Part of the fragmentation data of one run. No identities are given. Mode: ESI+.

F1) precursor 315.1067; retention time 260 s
(313.158,8), (277.117,4), (274.081,5), (269.084,4), (258.890,5), (251.128,4), (249.125,4), (248.081,5), (246.118,4), (242.164,4), (228.108,4), (218.086,5), (217.103,4), (212.094,4), (201.079,4), (197.043,4), (186.059,4), (183.080,4), (177.087,14), (171.099,9), (150.060,18), (149.057,100), (130.996,4), (125.096,4), (123.075,4), (107.049,7), (106.040,4), (105.032,20)

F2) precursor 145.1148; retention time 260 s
(130.005,11), (127.012,13), (125.093,14), (123.964,12), (118.096,20), (117.089,61), (115.074,51), (109.101,39), (108.089,12), (105.029,12), (104.076,17), (104.006,11), (103.073,100), (97.064,12)

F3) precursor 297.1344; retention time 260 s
(297.134,6), (295.152,6), (277.213,7), (277.154,4), (267.157,4), (260.117,4), (258.088,4), (257.244,13), (257.079,7), (249.131,4), (244.179,4), (232.140,4), (232.101,5), (226.068,4), (221.230,4), (197.001,4), (187.165,4), (177.089,15), (151.147,4), (146.101,4), (134.999,4), (133.063,15), (119.085,5), (117.074,4), (108.051,14), (107.048,100), (105.031,5), (96.086,4)

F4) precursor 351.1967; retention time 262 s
(349.199,100), (349.164,53), (348.109,27), (335.221,27), (333.296,27), (307.227,36), (305.046,28), (282.131,31), (281.177,35), (279.223,27), (277.210,53), (263.082,29), (249.146,25), (247.138,45), (247.080,25), (241.150,32), (217.107,25), (165.127,27), (163.077,28), (162.098,29), (161.074,25), (155.100,25), (145.119,25), (143.103,28), (141.091,41), (127.113,39), (109.061,27), (105.029,25)

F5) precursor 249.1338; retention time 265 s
(247.172,27), (247.130,100), (247.083,34), (217.095,33), (201.158,38), (201.082,33), (193.116,30), (189.122,36), (188.069,36), (181.116,31), (167.113,30), (160.986,30), (149.006,30), (139.006,39), (120.055,33), (115.983,33), (109.100,36), (105.029,31), (91.053,36)

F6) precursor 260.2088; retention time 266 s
(258.072,7), (257.070,9), (251.269,8), (245.084,9), (243.220,8), (242.205,24), (239.147,7), (215.017,10), (209.151,8), (209.114,8), (207.133,16), (201.171,7), (200.172,27), (199.168,47), (197.006,10), (196.073,7), (191.140,7), (183.045,7), (167.107,9), (167.066,9), (166.078,11), (148.991,8), (143.103,9), (127.109,9), (118.089,10), (110.105,8), (106.085,100), (95.048,9)

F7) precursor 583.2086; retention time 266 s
(581.359,100), (581.295,52), (579.312,46), (529.364,67), (524.206,57), (443.214,46), (439.682,48), (407.192,43), (407.144,46), (407.050,44), (379.132,46), (373.194,54), (369.195,48), (347.219,74), (345.125,43), (322.127,43), (299.171,52), (267.157,57), (247.136,44), (227.121,46), (202.128,43), (197.132,43), (187.070,44), (163.074,43), (159.122,43), (145.098,43), (128.061,76), (123.082,48)

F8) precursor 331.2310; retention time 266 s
(313.180,5), (295.212,5), (294.230,6), (275.204,6), (274.140,5), (267.063,6), (265.211,5), (261.102,5), (257.190,9), (251.169,5), (236.092,6), (221.115,5), (209.163,5), (207.181,6), (187.113,5), (178.087,6), (177.088,6), (167.133,5), (165.127,5), (160.034,5), (155.102,10), (150.064,19), (149.058,100), (106.073,6), (106.035,9), (105.032,39), (95.085,6), (91.053,5)

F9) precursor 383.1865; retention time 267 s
(381.260,100), (381.215,54), (381.134,36), (373.179,38), (365.189,38), (347.228,39), (347.187,38), (311.202,41), (296.095,36), (289.170,38), (274.153,36), (245.046,44), (240.055,34), (221.118,34), (215.177,41), (215.093,39), (208.140,36), (201.090,33), (185.136,38), (161.122,38), (151.071,34), (149.132,39), (145.093,33), (143.103,33), (123.077,36), (115.052,33), (114.088,36), (109.065,34)

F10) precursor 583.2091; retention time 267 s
(581.362,100), (581.294,61), (580.360,48), (577.640,61), (565.283,48), (564.347,63), (523.210,57), (439.220,52), (415.892,59), (379.250,57), (365.214,48), (364.007,50), (313.131,48), (287.125,52), (285.134,57), (284.125,48), (267.153,87), (245.127,48), (241.162,57), (236.052,52), (161.099,50), (160.994,54), (144.933,54), (131.087,61), (128.061,57), (122.063,57), (117.074,52), (115.056,59)

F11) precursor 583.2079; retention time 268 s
(581.361,63), (581.308,57), (581.289,54), (580.343,64), (569.324,44), (565.314,39), (524.202,43), (523.213,61), (428.169,41), (413.172,39), (407.042,50), (365.133,61), (347.174,59), (339.211,37), (329.101,37), (313.197,61), (313.106,40), (267.155,100), (261.110,51), (259.148,39), (197.006,54), (195.096,39), (157.100,74), (132.088,46), (131.092,39), (129.067,39), (126.062,37), (117.069,56)

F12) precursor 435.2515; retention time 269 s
(433.253,100), (421.212,23), (399.250,36), (395.191,22), (375.228,25), (333.196,39), (327.052,25), (323.152,32), (315.224,22), (287.260,22), (274.150,24), (271.113,31), (265.143,24), (261.150,23), (245.134,32), (243.127,23), (223.088,32), (211.053,22), (205.102,23), (185.102,31), (176.035,26), (165.116,22), (159.077,22), (137.088,21), (123.073,33), (121.068,25), (107.083,22), (105.072,24)

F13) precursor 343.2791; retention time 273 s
(241.234,12), (240.231,100), (163.074,12), (105.031,2)

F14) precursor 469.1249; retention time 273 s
(467.434,27), (467.248,36), (466.257,100), (461.367,32), (458.685,26), (453.268,30), (451.276,26), (433.243,40), (431.285,31), (365.274,28), (357.113,27), (348.111,32), (337.230,45), (334.093,28), (315.185,32), (311.185,30), (261.111,32), (249.153,32), (235.167,27), (227.127,43), (217.074,28), (200.004,28), (168.111,26), (167.105,47), (163.076,26), (139.109,25), (131.084,28), (95.046,36)

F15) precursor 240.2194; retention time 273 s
(238.180,7), (230.891,6), (219.080,6), (208.114,6), (207.138,10), (202.115,6), (193.125,6), (184.171,6), (183.174,15), (173.951,6), (171.078,14), (165.055,6), (163.072,100), (151.108,8), (137.090,6), (125.079,7), (123.041,6), (119.035,7), (117.089,6), (109.098,7), (106.033,13), (105.031,51)

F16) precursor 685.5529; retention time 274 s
(683.357,10), (683.304,10), (668.368,8), (666.852,10), (649.151,8), (629.331,8), (579.687,8), (565.425,9), (517.123,8), (475.155,9), (377.207,8), (371.157,9), (366.133,10), (365.268,10), (347.185,11), (344.302,13), (343.291,56), (328.221,8), (291.033,8), (241.232,23), (241.153,9), (240.230,100), (231.057,8), (206.989,8), (140.082,9), (112.075,9), (107.050,8), (99.025,8)

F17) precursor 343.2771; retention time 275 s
(241.233,14), (240.230,100), (163.073,13), (105.031,7)

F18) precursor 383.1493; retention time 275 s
(381.179,31), (381.112,50), (366.191,26), (363.214,38), (360.231,24), (360.125,26), (349.122,33), (337.178,29), (325.160,24), (323.148,100), (288.170,26), (288.102,29), (287.139,28), (282.167,24), (277.157,32), (226.079,24), (217.051,24), (215.116,27), (211.094,23), (199.144,28), (197.112,24), (197.011,23), (193.118,23), (190.056,33), (182.065,27), (179.033,23), (155.103,24), (129.057,23)

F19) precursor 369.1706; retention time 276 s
(367.206,35), (367.140,90), (366.136,78), (337.204,32), (283.087,50), (279.130,37), (274.091,37), (268.149,38), (253.208,37), (251.044,78), (247.230,40), (241.091,32), (235.182,37), (233.193,33), (229.043,40), (223.088,40), (217.089,37), (197.121,37), (195.097,33), (187.105,37), (184.036,42), (167.105,100), (153.089,32), (128.077,40), (127.109,35), (123.113,68), (114.090,35), (111.078,33)

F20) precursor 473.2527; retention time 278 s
(471.275,3), (453.248,6), (437.291,3), (403.223,5), (402.220,17), (401.214,100), (313.099,3), (283.152,10), (274.168,5), (273.168,19), (265.115,5), (256.158,3), (255.156,18), (245.135,6), (227.123,10), (209.116,3), (203.120,3), (202.112,8), (201.111,49), (184.103,3), (183.097,8), (162.136,3), (130.054,3), (129.053,4), (121.100,5), (112.045,4), (111.042,23), (101.059,13)

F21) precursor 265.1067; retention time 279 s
(263.109,11), (259.123,9), (258.062,19), (257.068,66), (251.128,9), (238.096,8), (230.181,9), (229.089,100), (221.029,20), (203.019,20), (201.111,12), (185.010,55), (181.122,10), (166.999,34), (165.043,8), (161.131,10), (159.035,12), (152.043,10), (147.031,14), (144.094,8), (139.008,10), (129.039,9), (129.020,14), (127.003,8), (123.082,9), (106.026,8), (105.068,12), (101.057,12)

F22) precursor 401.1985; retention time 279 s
(399.303,17), (399.232,31), (367.215,15), (365.200,26), (359.111,16), (329.206,16), (307.164,16), (289.177,15), (273.168,27), (265.115,44), (255.158,51), (243.210,14), (227.124,23), (223.112,17), (202.112,14), (201.110,100), (189.111,24), (183.098,40), (166.994,16), (156.147,19), (152.116,15), (149.057,14), (131.082,15), (130.064,16), (129.017,14), (111.042,24), (105.070,14), (101.057,23)

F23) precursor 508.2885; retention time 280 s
(492.287,3), (491.342,2), (491.284,12), (475.276,4), (474.276,23), (473.272,88), (437.267,2), (403.221,3), (402.218,21), (401.215,91), (291.179,5), (275.172,3), (274.170,17), (273.167,100), (265.123,3), (257.070,2), (255.159,2), (201.110,19), (185.011,2), (183.098,4), (129.052,5), (111.042,36), (109.099,2), (101.057,10)

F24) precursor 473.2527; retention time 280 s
(471.238,28), (463.727,23), (402.217,37), (401.214,100), (394.222,21), (387.164,22), (385.215,20), (297.074,27), (273.168,48), (267.115,20), (261.106,43), (255.152,34), (251.156,20), (227.120,29), (217.165,19), (205.085,21), (201.110,55), (198.102,19), (183.131,21), (183.102,20), (158.994,22), (157.050,19), (141.093,27), (137.095,26), (123.075,20), (111.042,35), (107.085,24), (101.060,29)

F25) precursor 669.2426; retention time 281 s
(667.376,71), (667.338,100), (577.325,58), (563.314,60), (557.163,60), (529.247,50), (522.213,50), (510.191,52), (499.299,50), (472.939,54), (465.270,52), (365.124,63), (354.162,50), (353.200,52), (314.092,56), (261.088,48), (203.035,54), (200.119,50), (183.107,50), (176.116,50), (169.096,71), (168.089,52), (161.094,50), (144.089,48), (130.069,54), (125.064,56), (111.040,50), (105.031,48)

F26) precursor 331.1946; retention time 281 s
(315.220,4), (301.173,4), (297.204,7), (290.162,5), (279.193,10), (277.211,11), (274.028,4), (259.204,4), (249.071,4), (238.109,4), (223.133,5), (214.106,5), (207.089,4), (189.105,5), (177.091,4), (175.091,7), (171.097,7), (161.102,4), (155.108,5), (150.132,4), (150.062,12), (149.057,100), (122.925,4), (109.061,4), (107.081,7), (106.035,7), (105.033,24), (96.992,4)

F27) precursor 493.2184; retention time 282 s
(491.289,83), (491.230,44), (487.236,37), (473.287,41), (471.703,41), (459.353,39), (454.203,37), (446.139,53), (429.127,81), (424.253,53), (343.133,37), (333.205,44), (305.136,47), (278.818,47), (273.166,78), (245.068,36), (235.065,56), (217.054,36), (205.188,36), (201.114,42), (175.107,37), (168.142,37), (167.061,36), (162.097,100), (161.094,47), (160.989,36), (145.100,36), (139.123,42)

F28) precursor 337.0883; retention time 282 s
(335.216,100), (335.178,27), (323.134,11), (312.106,14), (302.202,11), (301.207,14), (294.089,13), (293.027,13), (268.048,12), (253.078,15), (251.112,15), (237.098,14), (236.067,13), (233.153,11), (227.190,12), (224.090,16), (221.106,15), (219.109,14), (217.139,11), (201.875,12), (199.095,66), (188.082,14), (178.093,51), (177.090,67), (165.065,12), (145.105,11), (119.085,11), (105.034,34)

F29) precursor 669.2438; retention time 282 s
(648.297,56), (528.246,63), (495.703,67), (429.183,81), (422.143,56), (365.129,100), (331.190,58), (329.157,70), (328.686,65), (313.148,63), (302.091,58), (301.683,58), (299.158,58), (286.220,63), (203.106,53), (169.101,98), (161.095,98), (157.015,53), (155.145,60), (155.082,63), (152.021,53), (142.115,65), (141.066,84), (133.102,60), (115.054,63), (107.048,56), (100.043,56), (95.050,65)

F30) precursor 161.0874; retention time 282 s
(159.125,12), (152.050,9), (147.076,19), (146.070,8), (141.086,10), (139.980,9), (137.009,9), (117.067,10), (115.979,9), (115.056,10), (113.965,11), (105.068,14), (105.032,100), (103.050,13), (101.077,12)

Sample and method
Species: Homo sapiens
Mass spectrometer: maXis
Sample: material: skin swab
Dataset: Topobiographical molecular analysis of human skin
